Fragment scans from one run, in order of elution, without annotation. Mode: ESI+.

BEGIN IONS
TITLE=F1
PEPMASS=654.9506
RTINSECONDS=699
226.957 49
389.249 44
403.252 43
409.271 40
417.269 40
424.273 53
438.291 79
447.290 41
460.305 51
467.310 51
475.311 44
482.307 50
496.332 66
497.310 38
504.328 48
511.337 75
519.333 50
525.849 54
533.353 51
540.356 49
547.361 55
563.372 40
583.393 39
598.400 60
651.444 65
652.438 81
652.691 100
652.938 65
END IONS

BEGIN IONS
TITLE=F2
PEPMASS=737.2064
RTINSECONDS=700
117.095 63
157.126 52
175.136 50
226.956 56
375.238 46
380.249 52
389.253 52
402.263 69
409.269 92
431.281 96
433.278 59
438.289 81
447.294 68
460.303 100
467.311 89
489.324 74
489.829 50
496.331 64
496.836 47
505.334 67
518.345 61
525.350 51
547.367 56
563.377 46
607.405 48
621.420 60
679.458 72
723.485 76
END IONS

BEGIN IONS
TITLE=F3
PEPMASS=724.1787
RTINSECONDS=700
117.095 59
157.123 25
175.136 48
186.126 28
233.178 29
313.200 34
351.226 27
380.246 64
389.251 72
409.267 80
409.768 39
438.288 100
438.789 46
447.293 89
467.309 99
467.811 51
496.329 86
496.832 49
505.333 85
525.350 61
525.852 36
554.371 53
554.873 27
563.375 71
583.390 29
621.414 88
679.457 90
680.462 34
END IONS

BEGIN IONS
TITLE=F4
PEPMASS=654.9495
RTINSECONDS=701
81.038 57
117.096 60
226.954 71
380.245 59
389.247 61
417.262 62
424.273 80
431.282 69
438.290 71
447.278 60
467.308 74
475.311 90
489.321 55
496.327 73
497.321 52
504.324 73
511.335 65
518.342 56
525.352 100
533.349 77
554.367 67
569.376 57
621.406 57
651.438 59
651.764 55
652.441 62
652.944 61
653.178 60
END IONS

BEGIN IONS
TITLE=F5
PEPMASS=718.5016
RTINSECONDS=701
99.085 35
117.095 81
157.125 38
175.137 75
186.127 46
233.178 35
313.200 35
351.227 36
371.241 40
380.248 66
389.249 80
409.266 71
409.774 33
438.289 96
438.787 41
447.292 100
467.306 98
467.809 32
496.330 91
505.334 87
525.351 48
554.370 60
563.374 91
583.391 33
621.417 86
679.458 100
714.974 49
715.223 52
END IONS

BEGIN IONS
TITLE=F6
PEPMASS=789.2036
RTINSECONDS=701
117.095 4
157.126 3
175.136 3
233.177 3
409.267 3
417.266 5
424.272 3
438.287 3
446.288 3
447.289 3
467.312 4
475.306 4
504.327 3
505.330 3
525.349 3
533.348 4
554.373 2
562.365 4
563.374 3
591.387 3
679.453 3
725.497 3
725.831 4
737.505 3
740.174 3
740.503 6
753.495 2
789.205 100
END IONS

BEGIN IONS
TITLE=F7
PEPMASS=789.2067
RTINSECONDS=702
99.086 3
117.096 6
157.126 4
388.247 3
405.243 3
409.273 3
438.291 6
446.288 5
447.293 4
467.310 5
475.307 6
475.810 3
496.329 3
504.329 4
504.837 3
505.332 3
511.337 3
525.358 4
533.349 4
533.851 3
621.422 3
679.462 3
725.496 3
725.836 4
737.499 3
740.510 5
753.495 3
789.206 100
END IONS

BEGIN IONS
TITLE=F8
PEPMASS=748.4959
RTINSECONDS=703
725.498 87
725.833 100
726.168 55
726.502 35
726.837 13
727.164 4
727.509 2
744.838 16
745.179 22
745.516 14
745.844 7
746.182 4
END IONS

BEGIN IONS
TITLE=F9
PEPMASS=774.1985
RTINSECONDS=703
99.087 5
117.095 5
157.127 4
175.137 7
226.955 8
366.233 5
395.254 6
409.268 5
419.263 6
424.274 6
438.296 7
447.293 4
453.297 6
467.310 6
477.307 5
482.316 7
496.332 5
511.334 4
511.842 4
525.352 4
540.359 5
569.879 4
679.464 4
725.499 20
725.836 19
726.167 12
726.505 6
774.198 100
END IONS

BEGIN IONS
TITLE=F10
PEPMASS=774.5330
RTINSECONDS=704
99.086 5
117.096 4
186.127 3
226.954 3
380.249 3
395.254 5
409.270 3
419.260 3
424.278 5
438.290 4
447.294 4
453.298 4
467.312 3
477.305 3
482.320 6
496.332 4
505.334 3
511.339 4
540.358 3
569.377 3
598.406 4
621.415 4
725.497 9
725.835 15
726.172 7
737.504 4
767.509 3
774.536 100
END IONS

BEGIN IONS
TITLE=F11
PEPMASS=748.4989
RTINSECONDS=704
117.098 2
725.501 92
725.836 100
726.085 2
726.171 68
726.504 31
726.838 15
727.174 5
728.750 2
744.508 3
744.845 26
745.179 33
745.519 22
745.848 13
746.184 5
746.509 3
746.852 3
END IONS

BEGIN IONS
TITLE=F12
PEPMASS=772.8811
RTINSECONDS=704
117.095 44
175.138 39
226.955 50
233.177 27
389.257 31
395.255 32
409.272 41
419.267 23
424.276 24
438.287 44
453.298 24
467.314 29
482.315 28
505.340 31
511.339 28
540.359 23
563.377 25
621.424 28
679.463 34
709.474 26
725.503 69
725.833 100
726.173 55
726.501 32
767.515 25
769.530 24
769.864 33
770.189 24
END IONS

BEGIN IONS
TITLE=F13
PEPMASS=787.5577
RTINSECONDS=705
87.049 35
99.086 39
117.096 100
157.127 58
175.137 49
226.954 35
389.248 41
405.246 36
409.271 69
438.294 50
446.286 47
447.290 52
453.295 39
463.293 36
475.308 53
505.340 42
518.347 36
533.352 53
533.853 35
563.381 39
621.421 40
679.463 39
725.838 49
740.508 41
784.196 36
784.528 40
785.528 48
786.020 38
END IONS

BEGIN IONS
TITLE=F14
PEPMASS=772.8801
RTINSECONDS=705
99.085 30
117.095 56
157.127 42
226.956 58
233.179 34
395.254 42
409.269 36
419.262 29
424.271 38
438.289 47
447.294 44
453.298 54
467.311 55
477.305 31
482.316 30
496.334 40
511.338 45
511.838 33
525.354 32
540.358 29
563.377 29
569.377 30
621.423 29
725.496 77
725.831 100
726.169 72
737.503 54
767.511 37
END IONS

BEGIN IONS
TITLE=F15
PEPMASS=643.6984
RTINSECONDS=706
117.095 25
133.088 19
175.136 22
389.250 25
402.258 19
409.278 39
409.769 18
425.268 19
431.279 28
432.271 22
460.303 18
491.322 18
496.328 32
497.326 29
504.328 20
525.357 22
533.354 19
547.374 24
554.369 30
554.875 27
562.365 24
609.388 18
621.422 19
640.408 100
640.916 98
641.423 89
641.683 34
641.936 31
END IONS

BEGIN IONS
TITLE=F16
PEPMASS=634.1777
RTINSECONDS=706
87.050 4
90.983 3
158.969 16
176.068 3
226.956 47
263.191 3
362.929 3
373.239 3
409.268 3
424.274 3
438.286 3
446.282 3
460.308 3
467.309 6
489.324 5
490.312 3
496.336 4
496.842 3
525.364 3
547.863 4
584.400 3
598.410 3
607.406 2
630.676 5
630.927 8
631.406 10
632.417 6
634.178 100
END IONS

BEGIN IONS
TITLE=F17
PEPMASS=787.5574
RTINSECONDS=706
117.096 66
157.126 79
175.135 64
226.956 43
380.250 39
389.253 45
409.271 42
417.267 46
417.768 41
438.288 39
446.293 89
447.294 64
463.292 47
467.808 42
475.305 100
496.338 49
504.332 53
505.337 58
525.359 46
562.373 69
563.382 50
621.416 45
725.829 51
737.502 58
740.507 43
784.531 61
785.501 54
786.025 54
END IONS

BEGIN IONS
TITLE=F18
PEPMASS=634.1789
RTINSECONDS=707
87.048 3
90.980 5
117.098 3
158.969 21
226.955 36
303.195 3
389.256 3
402.263 3
409.271 5
415.945 3
424.278 5
431.286 4
447.298 3
453.297 4
467.315 3
496.344 4
496.844 3
519.334 3
525.346 3
554.879 3
555.367 3
591.394 3
606.401 3
630.926 3
631.183 5
631.404 8
632.410 4
634.178 100
END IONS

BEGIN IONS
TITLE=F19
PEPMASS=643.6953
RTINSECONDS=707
133.089 21
373.233 19
380.253 16
389.250 18
409.273 18
425.267 19
431.287 19
438.294 22
438.792 16
447.292 23
460.306 17
461.295 20
467.312 29
467.819 17
483.313 25
489.324 30
505.335 19
518.348 28
525.348 17
537.325 19
547.368 17
554.377 26
583.399 18
617.411 22
640.411 100
640.914 88
641.423 49
641.923 17
END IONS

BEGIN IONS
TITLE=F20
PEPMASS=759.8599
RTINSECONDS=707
99.085 3
117.097 5
380.251 3
389.252 4
402.264 3
409.271 5
431.286 4
433.282 4
438.290 6
447.296 4
460.303 4
467.311 6
489.325 4
496.334 4
505.333 3
518.347 4
525.350 3
547.365 4
547.870 3
723.484 3
737.498 4
740.183 6
740.510 12
740.845 6
741.186 4
756.499 5
757.001 6
759.860 100
END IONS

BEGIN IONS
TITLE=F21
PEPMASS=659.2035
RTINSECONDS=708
158.969 3
226.953 2
438.291 2
447.295 2
644.933 4
645.188 6
645.439 3
655.940 46
656.193 100
656.443 64
656.693 42
656.943 20
657.198 8
657.444 3
659.203 26
END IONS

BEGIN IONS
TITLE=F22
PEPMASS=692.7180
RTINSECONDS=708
117.095 12
226.954 7
409.264 7
438.287 9
439.282 10
461.298 7
468.302 8
482.317 9
496.333 8
497.325 9
505.326 6
526.345 11
554.374 6
555.367 7
577.382 6
583.404 6
584.385 9
591.385 8
612.415 8
628.415 6
642.428 7
678.454 9
679.455 6
689.215 13
689.458 20
689.708 10
690.461 10
692.716 100
END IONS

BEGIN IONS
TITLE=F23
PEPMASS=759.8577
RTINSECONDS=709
99.085 3
117.096 5
373.242 3
389.254 3
402.263 4
431.283 5
433.281 4
438.287 4
447.296 4
460.308 4
467.311 3
489.326 4
496.332 4
496.838 3
505.332 3
518.347 3
525.355 4
525.860 3
547.371 4
621.418 4
679.466 4
737.504 3
740.170 3
740.512 6
740.853 3
756.501 3
757.003 4
759.859 100
END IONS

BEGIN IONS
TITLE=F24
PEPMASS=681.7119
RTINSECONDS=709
117.097 6
133.091 4
226.951 4
438.293 5
446.295 4
467.313 5
468.297 5
475.305 5
490.315 5
497.326 5
504.324 4
511.345 4
519.337 4
554.877 5
555.371 8
598.401 5
613.901 5
665.953 4
666.953 5
667.195 11
667.446 7
667.697 4
678.206 19
678.457 25
678.709 11
678.948 10
679.454 8
681.711 100
END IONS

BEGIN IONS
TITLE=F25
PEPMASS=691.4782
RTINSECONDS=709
115.080 29
117.095 45
133.090 37
175.138 41
216.926 31
226.954 36
380.249 31
409.267 42
447.294 33
467.313 46
496.333 31
497.324 28
505.340 35
525.352 34
554.370 58
555.366 33
563.375 28
583.399 34
598.407 29
613.912 29
620.412 30
623.397 29
670.953 52
678.462 33
688.964 50
689.212 80
689.459 81
691.477 100
END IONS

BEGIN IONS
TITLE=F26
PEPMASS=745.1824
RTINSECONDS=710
87.049 4
117.097 7
186.129 5
380.249 4
389.253 5
409.273 11
438.290 10
447.294 8
467.311 9
496.333 8
496.835 7
505.338 6
525.350 6
525.853 4
554.374 5
563.375 7
583.399 4
621.419 6
679.462 7
725.501 36
725.835 43
726.168 23
726.502 10
737.503 6
741.517 6
743.259 5
743.506 5
745.182 100
END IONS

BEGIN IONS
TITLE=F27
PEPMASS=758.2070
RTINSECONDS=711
117.096 82
157.128 74
175.137 62
375.241 75
389.252 69
402.264 61
409.271 63
431.282 100
433.281 58
438.291 67
447.292 87
460.302 90
460.807 55
467.309 67
489.320 59
491.321 53
496.334 76
505.338 53
518.847 51
525.354 75
563.381 60
621.421 66
723.487 56
737.505 68
740.511 49
755.186 72
755.518 57
756.498 93
END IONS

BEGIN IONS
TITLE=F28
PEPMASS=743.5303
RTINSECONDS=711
117.096 11
175.137 7
186.128 9
380.247 9
389.254 10
409.271 14
438.292 17
447.297 12
467.310 19
467.813 8
496.333 14
505.338 9
554.376 7
563.378 8
621.422 11
679.460 9
680.459 7
725.499 43
725.835 44
726.167 19
737.504 14
740.005 9
740.175 58
740.251 9
740.510 100
740.845 61
741.179 34
741.512 15
END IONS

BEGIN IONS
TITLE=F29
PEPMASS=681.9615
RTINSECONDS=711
99.085 5
117.094 7
226.954 5
388.246 7
391.234 5
405.249 5
417.765 5
432.276 6
438.286 5
446.288 7
461.296 6
468.306 7
490.311 5
496.331 8
497.827 5
504.323 5
526.348 5
577.375 5
599.398 5
613.414 6
620.421 5
667.196 7
678.462 15
678.706 11
678.961 5
679.419 5
679.462 7
681.958 100
END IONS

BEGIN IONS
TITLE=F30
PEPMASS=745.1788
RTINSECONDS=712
117.096 5
175.137 5
186.128 3
380.248 5
389.249 6
409.270 8
409.770 5
438.289 9
438.792 6
447.292 7
467.308 10
467.811 6
496.327 6
505.335 5
525.350 6
554.372 4
554.873 4
563.374 6
583.392 3
621.421 5
679.460 5
725.498 17
725.830 17
726.165 12
726.493 5
737.503 6
743.505 4
745.179 100
END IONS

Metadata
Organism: Mus musculus
Acquired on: impact
Treatment: Trypanosoma cruzi infection (CL+Luc)
Health: Chagas disease (infected)
Infection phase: pre
Extract: 50% methanol
Time: day 0 post-infection
Method: LC-MS C18 positive ESI, maXis Impact
Latitude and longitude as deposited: 32.84 N, 117.26 W
Material: feces
